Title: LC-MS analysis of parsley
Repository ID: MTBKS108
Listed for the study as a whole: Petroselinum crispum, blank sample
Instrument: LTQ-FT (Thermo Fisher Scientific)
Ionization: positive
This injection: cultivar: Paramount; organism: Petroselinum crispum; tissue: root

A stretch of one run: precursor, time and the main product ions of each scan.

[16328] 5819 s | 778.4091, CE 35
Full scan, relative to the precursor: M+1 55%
245.155(4.0%) 320.303(4.1%) 335.400(4.0%) 345.810(5.0%) 348.292(8.8%) 362.300(13.4%) 366.339(5.7%) 372.243(8.6%) 390.239(24.0%) 402.415(5.1%) 408.303(4.5%) 430.517(4.4%) 489.443(7.5%) 506.667(7.5%) 516.004(6.1%) 534.513(9.3%) 542.129(5.1%) 563.541(4.3%) 567.385(4.1%) 580.198(6.6%) 590.582(4.1%) 608.631(7.1%) 625.796(6.0%) 626.463(8.8%) 641.717(4.4%) 657.317(4.5%) 685.472(6.3%) 695.496(5.5%) 703.392(11.3%) 715.366(4.3%) 717.533(9.0%) 718.652(4.3%) 742.520(8.9%) 745.564(5.2%) 759.521(46.2%) 760.548(100.0%)

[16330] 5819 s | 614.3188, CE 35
222.242(7.9%) 253.177(10.0%) 265.165(13.2%) 268.176(10.1%) 269.168(10.3%) 271.151(13.4%) 283.249(10.7%) 285.141(10.6%) 311.023(7.5%) 355.278(20.8%) 356.081(40.4%) 357.092(68.7%) 358.145(53.9%) 359.120(33.4%) 367.365(7.7%) 409.308(9.1%) 415.319(60.1%) 421.392(14.8%) 449.231(7.6%) 462.655(8.6%) 481.297(12.2%) 509.516(11.7%) 511.396(8.2%) 529.423(7.8%) 530.643(7.7%) 553.403(20.4%) 565.488(12.2%) 567.747(18.0%) 568.594(12.4%) 578.486(15.7%) 581.647(8.3%) 583.369(10.1%) 595.465(100.0%) 596.674(87.8%) 597.530(48.9%) 598.468(8.2%)

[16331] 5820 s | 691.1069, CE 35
362.290(27.5%) 378.318(6.6%) 584.548(6.0%) 590.555(100.0%) 591.569(42.4%) 606.648(16.3%) 607.664(7.4%) 672.441(7.8%) 673.267(5.6%)

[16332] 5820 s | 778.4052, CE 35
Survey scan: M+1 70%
244.878(6.9%) 273.052(8.8%) 284.056(7.7%) 296.850(6.8%) 319.207(20.7%) 346.383(6.5%) 348.245(8.7%) 362.304(20.9%) 372.294(6.9%) 389.277(9.5%) 390.392(48.9%) 394.256(10.8%) 408.469(8.1%) 418.449(8.1%) 423.469(6.5%) 459.206(6.0%) 471.234(5.8%) 477.363(8.5%) 505.453(8.0%) 533.395(7.6%) 534.456(18.7%) 592.399(5.8%) 608.408(7.2%) 626.492(9.5%) 639.613(7.0%) 664.603(7.6%) 685.340(7.1%) 703.020(7.5%) 703.644(15.4%) 717.390(9.0%) 718.479(7.4%) 732.069(8.7%) 732.822(7.6%) 742.787(6.5%) 759.586(62.6%) 760.429(100.0%)

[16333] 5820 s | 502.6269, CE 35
214.183(10.2%) 239.084(7.3%) 255.053(6.4%) 256.005(5.9%) 259.858(6.5%) 263.177(8.3%) 294.229(7.4%) 330.312(6.9%) 333.235(6.0%) 335.330(7.3%) 358.298(15.7%) 363.150(6.1%) 372.124(8.4%) 386.873(9.3%) 400.870(6.4%) 402.199(9.1%) 403.449(7.3%) 410.465(5.7%) 417.244(6.5%) 421.242(6.8%) 428.455(17.0%) 430.708(5.9%) 435.269(13.6%) 439.287(8.7%) 442.788(8.5%) 444.872(19.3%) 446.360(8.6%) 453.150(8.3%) 456.054(9.8%) 466.343(11.9%) 467.219(18.9%) 470.201(11.8%) 471.136(12.9%) 475.441(8.5%) 484.338(100.0%) 485.352(45.3%)

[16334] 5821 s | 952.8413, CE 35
431.150(7.8%) 697.587(20.2%) 698.739(7.7%) 701.383(13.0%) 831.260(9.6%) 934.927(7.0%) 935.785(100.0%) 936.966(24.3%)

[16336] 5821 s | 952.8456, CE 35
431.173(8.8%) 449.135(4.5%) 477.314(5.8%) 683.227(5.1%) 697.640(25.1%) 698.612(12.7%) 701.442(10.7%) 831.414(14.6%) 935.253(18.5%) 935.876(100.0%) 936.880(32.1%)

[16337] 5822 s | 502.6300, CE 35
223.173(4.7%) 235.050(6.5%) 241.087(5.0%) 250.263(4.6%) 260.172(7.2%) 300.197(6.1%) 312.032(5.0%) 320.289(11.6%) 333.409(5.4%) 342.969(4.2%) 349.302(10.1%) 360.277(4.4%) 367.385(4.3%) 372.335(5.6%) 374.210(4.7%) 388.875(5.4%) 397.427(5.3%) 401.740(8.5%) 416.438(4.6%) 419.511(5.4%) 435.302(10.7%) 441.472(8.6%) 442.359(13.6%) 443.458(9.3%) 444.386(4.2%) 445.388(13.8%) 453.039(17.0%) 456.404(17.7%) 457.504(7.0%) 459.468(4.3%) 461.370(5.2%) 467.412(5.4%) 470.391(9.1%) 474.526(14.4%) 484.413(100.0%) 485.386(80.3%)

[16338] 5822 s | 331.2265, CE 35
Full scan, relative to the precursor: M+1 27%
108.947(10.1%) 119.024(9.6%) 125.055(100.0%) 133.075(8.9%) 135.014(4.9%) 137.122(10.5%) 147.068(6.0%) 149.055(8.9%) 151.154(10.9%) 161.097(6.1%) 163.151(4.6%) 175.105(8.8%) 177.046(6.9%) 179.160(15.6%) 181.136(8.9%) 189.236(27.7%) 191.109(10.1%) 193.159(8.4%) 195.050(59.0%) 205.141(6.1%) 207.213(19.6%) 209.126(5.3%) 221.188(5.8%) 231.214(5.7%) 233.165(5.9%) 235.032(8.7%) 249.182(25.8%) 251.253(6.1%) 261.067(10.4%) 263.214(29.6%) 271.338(7.5%) 275.327(28.7%) 289.274(4.8%) 295.339(4.2%) 312.314(20.0%) 313.227(50.2%)

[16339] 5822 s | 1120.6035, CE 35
373.231(12.4%) 379.049(10.8%) 558.856(13.9%) 604.530(14.5%) 630.411(14.5%) 666.397(29.3%) 667.199(16.0%) 689.538(13.4%) 700.269(15.5%) 710.440(17.1%) 717.513(12.9%) 752.819(36.4%) 766.936(9.8%) 775.684(14.5%) 776.654(12.6%) 788.506(13.4%) 800.047(37.1%) 859.632(12.9%) 861.775(9.8%) 875.925(25.2%) 903.297(11.8%) 938.324(9.4%) 951.123(28.3%) 973.145(11.7%) 977.495(12.4%) 983.004(27.1%) 989.972(16.0%) 994.568(12.4%) 1046.494(11.9%) 1060.344(19.2%) 1076.654(54.7%) 1083.319(19.1%) 1085.074(34.5%) 1101.990(100.0%) 1102.666(14.1%) 1104.930(42.3%)

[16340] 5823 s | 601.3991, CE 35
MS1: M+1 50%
343.256(8.2%) 416.335(4.0%) 483.497(8.9%) 484.452(4.4%) 548.539(6.8%) 565.551(5.5%) 566.474(6.9%) 583.499(100.0%) 584.505(40.3%)

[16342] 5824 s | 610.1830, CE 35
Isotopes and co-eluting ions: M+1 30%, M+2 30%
221.057(6.5%) 267.013(17.6%) 281.201(11.1%) 355.151(100.0%) 370.982(6.4%) 591.502(8.5%)

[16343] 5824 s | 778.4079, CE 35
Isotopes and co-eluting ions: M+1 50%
225.194(7.8%) 255.206(5.4%) 319.186(13.7%) 320.291(10.3%) 327.364(7.9%) 330.234(6.6%) 334.314(5.7%) 346.313(11.7%) 348.226(8.3%) 362.293(13.1%) 363.204(6.4%) 372.279(5.6%) 373.287(8.5%) 390.330(45.2%) 391.368(16.0%) 407.437(8.6%) 408.285(15.1%) 470.562(9.2%) 498.452(9.9%) 516.362(8.8%) 517.435(6.1%) 522.149(5.4%) 533.297(5.6%) 534.387(16.1%) 567.551(5.4%) 608.399(9.2%) 609.496(10.4%) 626.461(9.0%) 685.419(7.5%) 703.534(11.3%) 719.267(7.1%) 732.359(8.0%) 733.311(8.6%) 742.590(7.2%) 760.495(100.0%) 761.547(70.8%)

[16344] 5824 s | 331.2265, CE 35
109.033(11.5%) 118.995(5.7%) 123.142(6.9%) 124.991(100.0%) 133.053(7.8%) 137.088(8.0%) 147.066(9.0%) 149.100(6.3%) 151.042(10.5%) 161.110(5.8%) 163.165(4.7%) 175.108(5.4%) 177.115(7.5%) 179.125(13.8%) 181.058(6.0%) 189.173(33.4%) 191.169(4.5%) 193.148(11.7%) 195.067(51.1%) 205.234(5.0%) 207.134(21.5%) 219.251(4.9%) 221.187(5.7%) 229.149(7.5%) 235.086(7.8%) 247.205(7.3%) 249.235(30.1%) 257.287(5.1%) 261.262(13.2%) 263.241(31.0%) 271.059(6.9%) 275.292(24.9%) 285.060(6.3%) 289.244(9.7%) 303.295(7.8%) 313.300(39.7%)

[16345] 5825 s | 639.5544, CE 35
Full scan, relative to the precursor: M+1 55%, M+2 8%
197.117(28.8%) 282.291(16.5%) 371.257(11.5%) 372.306(9.9%) 387.244(19.0%) 388.306(41.4%) 389.305(58.1%) 390.358(56.9%) 391.311(26.6%) 405.872(10.0%) 407.153(57.8%) 408.049(30.9%) 409.067(16.6%) 449.396(15.1%) 451.287(8.4%) 475.323(10.6%) 487.509(17.4%) 489.459(22.1%) 501.508(15.4%) 503.519(19.8%) 529.506(15.7%) 543.493(21.9%) 545.550(9.9%) 556.820(10.0%) 557.683(12.4%) 559.579(10.8%) 571.518(10.9%) 583.541(8.8%) 585.513(16.7%) 595.480(13.5%) 605.470(8.3%) 609.505(7.9%) 612.622(20.1%) 622.475(61.1%) 623.447(100.0%) 624.499(11.0%)

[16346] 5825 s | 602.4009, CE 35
343.324(4.7%) 483.470(10.0%) 484.431(4.2%) 548.480(6.7%) 566.484(7.3%) 583.503(100.0%) 584.517(32.7%)

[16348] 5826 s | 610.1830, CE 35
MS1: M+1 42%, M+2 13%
221.050(4.5%) 266.994(17.8%) 281.038(7.3%) 355.099(100.0%) 591.473(8.9%) 592.442(4.9%)

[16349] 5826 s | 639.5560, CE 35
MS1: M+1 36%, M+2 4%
190.972(4.6%) 204.999(8.6%) 219.137(5.5%) 331.155(4.6%) 345.171(5.1%) 359.340(4.1%) 369.331(19.0%) 370.358(4.7%) 371.401(15.8%) 387.186(52.4%) 389.318(100.0%) 390.309(19.3%) 404.677(5.5%) 406.358(15.8%) 406.985(62.0%) 407.815(10.5%) 430.011(5.3%) 595.688(6.0%) 611.641(9.0%) 612.525(7.3%) 621.548(65.6%) 622.565(33.6%) 623.442(4.7%) 639.561(5.4%)

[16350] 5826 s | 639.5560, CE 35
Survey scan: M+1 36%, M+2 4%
197.021(28.5%) 205.145(12.2%) 215.164(13.0%) 277.207(14.4%) 282.335(12.5%) 372.328(12.1%) 387.190(27.9%) 388.195(38.5%) 389.367(87.2%) 390.301(95.7%) 391.234(22.4%) 406.944(43.7%) 407.884(64.2%) 408.651(11.3%) 431.056(14.3%) 449.423(19.2%) 450.482(13.0%) 487.490(13.9%) 489.435(37.3%) 501.495(30.0%) 503.529(25.1%) 515.518(11.5%) 529.618(20.9%) 543.698(12.3%) 557.533(16.2%) 559.559(18.2%) 571.654(16.0%) 581.625(12.0%) 591.303(11.3%) 594.796(20.7%) 605.685(11.9%) 612.281(30.9%) 613.513(14.3%) 622.554(100.0%) 623.536(89.1%) 626.266(12.1%)

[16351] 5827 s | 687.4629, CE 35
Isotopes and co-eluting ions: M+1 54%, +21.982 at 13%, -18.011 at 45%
329.217(4.6%) 443.180(5.1%) 485.394(11.5%) 495.341(5.3%) 585.551(100.0%) 587.472(13.6%) 601.288(5.6%) 603.721(7.9%) 627.702(4.8%) 629.702(9.0%) 668.625(9.4%) 669.488(5.7%) 670.432(5.5%)

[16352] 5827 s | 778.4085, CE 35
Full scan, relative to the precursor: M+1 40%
245.001(6.3%) 271.056(9.4%) 302.276(10.1%) 319.319(12.7%) 320.282(7.7%) 330.284(6.3%) 336.213(8.2%) 346.202(6.3%) 348.215(15.8%) 362.227(16.4%) 372.259(7.2%) 376.382(8.4%) 390.347(40.7%) 391.294(13.8%) 394.290(6.4%) 408.313(14.7%) 426.262(9.0%) 431.422(8.1%) 444.664(5.9%) 498.227(6.5%) 514.864(6.7%) 516.372(9.2%) 517.440(8.9%) 542.604(8.2%) 552.425(8.3%) 590.486(14.3%) 607.990(10.4%) 608.618(11.4%) 609.415(6.3%) 626.503(15.8%) 685.761(6.6%) 703.407(6.7%) 704.637(6.5%) 732.570(11.6%) 760.517(100.0%) 761.616(75.8%)

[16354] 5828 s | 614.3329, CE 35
268.942(22.5%) 271.052(12.6%) 283.244(22.6%) 285.082(13.0%) 301.258(12.6%) 309.297(12.6%) 355.235(16.2%) 356.150(36.6%) 357.062(84.5%) 358.077(54.1%) 359.223(34.7%) 367.389(11.1%) 381.205(10.0%) 406.971(9.3%) 413.422(9.7%) 414.870(11.0%) 415.472(29.2%) 445.466(13.3%) 481.295(12.2%) 483.332(12.2%) 509.383(15.4%) 539.186(16.0%) 545.410(12.4%) 546.823(10.7%) 553.517(23.2%) 555.443(11.6%) 567.539(17.4%) 568.489(11.2%) 572.464(9.0%) 581.681(17.0%) 583.373(18.0%) 585.230(11.0%) 595.515(93.6%) 596.557(100.0%) 597.435(73.8%) 598.322(9.2%)

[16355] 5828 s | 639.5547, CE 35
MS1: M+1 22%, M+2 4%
205.012(11.3%) 219.110(10.8%) 283.280(4.2%) 303.241(4.3%) 369.309(11.7%) 371.369(16.6%) 387.181(50.3%) 388.677(35.5%) 389.400(100.0%) 390.295(24.6%) 406.310(9.3%) 406.979(81.9%) 408.000(18.3%) 429.800(5.4%) 448.461(6.3%) 487.450(5.1%) 489.290(4.8%) 510.492(4.1%) 567.843(4.8%) 583.481(4.0%) 594.947(5.6%) 608.435(4.7%) 611.498(9.2%) 612.307(4.7%) 612.911(5.8%) 621.526(46.3%) 622.536(42.5%) 623.581(5.2%)

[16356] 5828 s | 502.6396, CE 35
267.136(5.9%) 280.345(5.8%) 298.261(7.6%) 353.065(8.8%) 354.183(11.6%) 366.289(13.0%) 382.157(7.6%) 384.240(5.2%) 389.698(8.9%) 391.397(12.2%) 393.253(5.6%) 399.464(5.0%) 402.252(7.9%) 410.439(42.3%) 413.234(5.8%) 439.488(9.7%) 442.412(11.3%) 443.492(7.4%) 444.251(9.5%) 450.480(6.2%) 453.323(15.1%) 455.757(5.6%) 456.450(13.8%) 457.447(6.5%) 458.275(7.0%) 459.310(8.5%) 466.666(9.5%) 467.326(13.7%) 470.333(6.8%) 471.128(11.7%) 472.420(6.0%) 474.344(13.9%) 484.330(100.0%) 485.332(67.7%) 486.592(8.6%) 493.043(5.5%)

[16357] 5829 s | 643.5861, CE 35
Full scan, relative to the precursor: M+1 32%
197.137(11.8%) 218.978(8.2%) 239.114(9.9%) 281.223(8.1%) 295.285(8.0%) 309.255(6.6%) 313.310(6.9%) 371.251(6.2%) 415.257(14.4%) 421.421(7.7%) 443.335(6.9%) 449.477(14.1%) 459.334(100.0%) 463.490(16.4%) 476.322(7.9%) 489.675(6.8%) 491.660(13.3%) 505.512(7.3%) 512.405(11.3%) 517.459(10.5%) 531.604(23.5%) 532.657(7.0%) 544.530(8.5%) 545.472(8.0%) 546.492(15.7%) 572.521(6.7%) 585.689(7.2%) 598.431(7.4%) 600.299(9.8%) 608.506(13.2%) 612.488(6.6%) 613.510(8.6%) 616.718(7.7%) 625.715(40.9%) 626.860(47.6%) 627.671(28.1%)

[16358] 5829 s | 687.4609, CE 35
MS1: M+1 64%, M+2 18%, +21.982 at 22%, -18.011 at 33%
279.218(4.0%) 293.151(8.6%) 305.329(4.2%) 395.185(4.9%) 485.485(19.3%) 567.611(6.6%) 585.480(100.0%) 587.496(14.3%) 603.458(27.3%) 627.407(9.4%) 629.146(5.9%) 629.773(4.5%) 655.013(5.4%) 669.627(15.9%)

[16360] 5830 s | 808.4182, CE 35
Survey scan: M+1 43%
446.686(8.2%) 483.492(9.7%) 499.410(10.1%) 500.482(25.9%) 501.432(29.3%) 502.570(7.3%) 540.444(12.9%) 558.467(44.3%) 559.497(20.0%) 560.514(8.4%) 566.598(10.8%) 584.518(12.3%) 586.532(8.1%) 612.483(36.4%) 613.539(17.7%) 630.484(18.6%) 631.529(8.5%) 646.605(7.0%) 669.570(9.7%) 670.506(11.1%) 671.576(9.5%) 687.530(27.6%) 688.555(10.8%) 705.513(8.1%) 715.496(26.6%) 716.591(10.4%) 733.495(23.1%) 734.512(12.8%) 744.634(11.5%) 745.833(7.0%) 746.623(21.4%) 747.642(9.8%) 762.504(7.7%) 772.536(8.9%) 790.553(100.0%) 791.662(45.7%)

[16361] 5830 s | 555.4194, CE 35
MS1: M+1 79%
225.174(10.6%) 251.167(9.8%) 265.202(15.5%) 279.227(14.9%) 307.334(9.7%) 335.306(10.3%) 349.263(10.3%) 361.403(9.5%) 363.213(100.0%) 364.345(16.6%) 365.367(35.5%) 375.314(11.3%) 377.411(9.6%) 379.316(13.3%) 391.238(15.3%) 401.241(16.6%) 403.348(21.1%) 405.388(25.6%) 415.452(21.9%) 416.324(11.1%) 417.434(16.3%) 419.470(19.9%) 429.517(21.6%) 431.422(12.1%) 443.428(27.7%) 445.492(10.2%) 456.421(11.6%) 457.464(37.5%) 471.538(14.3%) 473.540(14.8%) 485.449(9.6%) 499.400(22.9%) 513.618(11.1%) 527.502(13.8%) 536.761(19.1%) 537.504(32.8%)

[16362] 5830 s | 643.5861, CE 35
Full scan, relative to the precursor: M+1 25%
198.142(5.8%) 265.058(6.2%) 313.704(6.2%) 337.248(5.7%) 353.219(10.2%) 365.273(6.2%) 408.793(13.6%) 413.475(7.2%) 415.276(9.4%) 437.459(46.1%) 438.448(36.3%) 451.340(13.3%) 459.349(100.0%) 463.447(16.8%) 464.535(7.5%) 474.485(7.3%) 477.890(6.7%) 479.123(6.0%) 491.445(9.3%) 505.072(10.2%) 505.705(9.6%) 517.508(8.6%) 519.452(6.5%) 525.590(7.0%) 531.581(25.8%) 545.613(18.9%) 546.599(14.9%) 585.887(11.6%) 595.343(7.1%) 598.200(8.6%) 600.761(6.9%) 608.704(10.0%) 609.464(7.0%) 625.577(34.5%) 626.669(78.0%) 627.657(13.4%)

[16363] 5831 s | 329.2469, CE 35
137.110(13.2%) 177.131(5.6%) 191.181(9.7%) 205.140(4.3%) 242.240(4.3%) 259.192(4.2%) 268.220(40.0%) 269.259(20.5%) 270.245(9.6%) 271.236(7.6%) 284.222(8.2%) 285.259(13.1%) 286.299(100.0%) 287.294(55.3%) 300.284(4.8%) 310.273(49.6%) 311.243(35.6%)

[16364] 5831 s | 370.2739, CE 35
109.010(6.9%) 137.078(42.7%) 150.009(100.0%) 161.091(6.4%) 163.187(13.6%) 166.033(6.4%) 173.044(7.3%) 175.024(5.6%) 177.047(22.8%) 178.089(38.7%) 180.185(5.7%) 190.099(8.4%) 191.221(24.1%) 201.254(7.8%) 203.100(16.2%) 215.020(12.0%) 216.204(5.8%) 217.151(17.7%) 218.266(29.7%) 229.190(5.8%) 232.240(11.5%) 234.177(55.4%) 246.183(18.8%) 255.292(10.0%) 260.308(6.2%) 274.200(7.9%) 288.288(5.8%) 300.295(9.3%) 302.336(16.5%) 314.325(13.1%) 327.262(13.6%) 328.178(35.5%) 342.307(6.1%) 351.360(43.2%) 352.365(59.3%) 353.296(21.8%)

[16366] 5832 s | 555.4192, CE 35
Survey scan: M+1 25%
237.213(7.7%) 265.318(8.5%) 267.231(8.9%) 279.249(12.5%) 293.214(9.1%) 305.191(7.7%) 307.308(7.4%) 309.310(8.2%) 335.353(11.3%) 349.276(11.4%) 351.395(8.7%) 363.359(100.0%) 365.250(40.8%) 375.126(10.8%) 377.440(11.0%) 389.387(9.3%) 391.363(8.9%) 403.445(20.9%) 405.470(24.6%) 415.358(19.7%) 417.487(18.0%) 419.458(16.2%) 429.474(19.1%) 431.464(13.1%) 443.280(22.1%) 445.501(9.0%) 457.532(29.9%) 470.451(9.3%) 471.466(14.1%) 473.503(12.9%) 485.444(7.9%) 499.580(14.8%) 512.392(8.3%) 513.610(10.7%) 536.461(7.4%) 537.455(20.7%)

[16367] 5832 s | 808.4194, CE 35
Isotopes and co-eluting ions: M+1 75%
414.385(7.5%) 446.468(8.3%) 460.456(6.3%) 483.435(15.3%) 499.468(8.6%) 500.503(38.6%) 501.496(20.4%) 502.571(9.4%) 512.571(10.3%) 514.488(9.8%) 540.447(11.1%) 558.576(65.5%) 560.490(15.6%) 566.491(13.3%) 568.609(10.1%) 576.597(7.7%) 584.508(17.9%) 586.629(9.0%) 594.451(8.2%) 612.423(56.5%) 630.528(23.3%) 646.554(10.3%) 669.638(9.0%) 671.685(10.6%) 687.431(41.9%) 705.526(15.6%) 715.437(26.6%) 728.566(9.5%) 733.446(27.2%) 744.440(11.4%) 746.606(26.0%) 747.532(6.1%) 762.680(9.1%) 772.522(17.7%) 789.816(17.5%) 790.654(100.0%)

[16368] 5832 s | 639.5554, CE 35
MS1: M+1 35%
191.109(5.1%) 205.008(6.1%) 219.012(7.7%) 317.305(5.3%) 359.262(4.3%) 369.378(7.1%) 371.325(19.9%) 385.314(4.4%) 386.478(7.2%) 387.195(38.1%) 388.247(6.7%) 389.307(100.0%) 393.245(4.3%) 405.207(5.4%) 406.214(7.7%) 406.969(57.6%) 430.183(6.9%) 467.423(5.8%) 489.330(4.0%) 579.425(9.4%) 581.502(4.7%) 592.810(5.9%) 593.677(4.2%) 603.389(4.6%) 604.206(7.8%) 607.400(9.4%) 611.624(9.1%) 620.742(25.6%) 621.591(67.6%) 622.507(4.9%)

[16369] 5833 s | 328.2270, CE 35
177.161(4.5%) 183.036(4.1%) 242.197(4.4%) 268.242(40.3%) 270.292(10.9%) 284.163(5.2%) 285.325(9.9%) 286.306(100.0%) 300.283(6.0%) 309.250(31.5%) 310.260(43.4%)

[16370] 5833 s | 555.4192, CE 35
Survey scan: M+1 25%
265.202(9.9%) 279.144(10.2%) 305.041(9.1%) 351.368(9.4%) 363.316(100.0%) 364.279(29.1%) 365.412(34.6%) 366.392(9.5%) 371.222(33.3%) 375.337(15.4%) 377.292(10.0%) 379.329(10.9%) 389.363(9.7%) 401.335(8.8%) 403.351(23.9%) 405.391(26.8%) 415.370(22.5%) 416.435(14.3%) 417.377(17.0%) 418.385(13.1%) 419.434(12.7%) 429.360(17.2%) 431.408(12.1%) 443.387(19.6%) 444.387(9.8%) 445.449(10.9%) 456.404(10.2%) 457.419(30.4%) 458.457(9.1%) 471.499(13.1%) 472.524(10.4%) 473.557(11.8%) 499.517(14.9%) 513.440(14.7%) 537.565(13.3%) 538.451(12.5%)

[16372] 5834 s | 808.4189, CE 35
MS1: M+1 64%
414.456(5.3%) 446.487(6.3%) 448.386(4.6%) 482.775(5.0%) 499.408(5.5%) 500.449(21.4%) 501.432(13.6%) 512.428(6.4%) 517.507(5.4%) 530.398(4.7%) 540.498(12.5%) 558.464(46.9%) 560.576(11.4%) 566.622(9.1%) 568.576(14.8%) 584.436(10.8%) 586.484(8.9%) 594.421(5.2%) 611.906(5.5%) 612.602(39.6%) 625.401(4.7%) 630.458(16.0%) 643.635(5.5%) 646.529(8.7%) 652.237(6.0%) 669.486(10.3%) 671.541(8.6%) 687.529(30.1%) 705.676(10.6%) 715.522(30.5%) 733.477(25.5%) 744.610(10.6%) 746.588(23.4%) 762.569(10.3%) 772.608(15.3%) 790.417(100.0%)

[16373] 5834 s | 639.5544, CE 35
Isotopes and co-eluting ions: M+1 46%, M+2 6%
186.888(4.2%) 205.036(6.3%) 219.041(5.3%) 361.263(4.5%) 369.206(14.7%) 371.390(12.7%) 373.354(4.2%) 387.181(43.8%) 389.344(100.0%) 404.878(5.6%) 406.864(67.6%) 430.257(6.1%) 447.405(5.2%) 467.408(4.5%) 493.457(5.7%) 509.242(5.2%) 551.342(4.3%) 564.996(4.3%) 578.753(5.7%) 579.479(6.3%) 596.789(4.4%) 603.190(6.3%) 604.128(4.0%) 607.375(9.0%) 611.654(12.7%) 620.760(18.8%) 621.533(85.9%) 622.557(5.0%)

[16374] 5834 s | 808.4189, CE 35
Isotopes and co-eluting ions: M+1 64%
446.452(7.3%) 447.372(7.3%) 483.480(14.6%) 499.517(10.4%) 500.501(30.1%) 501.480(26.9%) 502.499(12.1%) 540.498(13.5%) 558.521(54.8%) 559.507(23.4%) 560.571(9.4%) 568.545(10.9%) 584.499(9.8%) 586.544(10.2%) 612.550(42.7%) 613.483(21.9%) 630.421(16.8%) 646.495(11.0%) 662.527(7.3%) 669.474(12.6%) 670.489(8.3%) 671.681(8.1%) 687.484(39.4%) 688.423(14.0%) 705.519(10.2%) 715.491(27.3%) 716.522(16.5%) 733.505(33.3%) 734.560(12.2%) 744.498(12.3%) 746.579(28.8%) 747.643(10.9%) 762.626(10.8%) 772.665(14.6%) 790.530(100.0%) 791.536(51.6%)

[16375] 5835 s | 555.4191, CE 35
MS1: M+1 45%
251.044(10.3%) 265.250(10.8%) 267.232(9.9%) 279.224(9.7%) 351.344(12.3%) 363.333(100.0%) 364.319(29.3%) 365.382(34.2%) 366.351(10.7%) 371.245(28.6%) 377.364(12.5%) 389.358(8.8%) 401.356(9.3%) 403.443(20.8%) 404.420(11.3%) 405.431(21.8%) 406.406(13.0%) 415.361(17.3%) 416.362(14.4%) 417.353(18.6%) 418.357(9.0%) 419.399(15.8%) 429.373(15.0%) 431.371(17.5%) 442.787(8.5%) 443.443(14.2%) 444.447(11.8%) 457.397(31.7%) 458.456(11.4%) 471.428(18.0%) 473.502(9.0%) 486.503(9.8%) 499.499(10.6%) 512.460(9.7%) 513.532(13.4%) 538.563(9.8%)
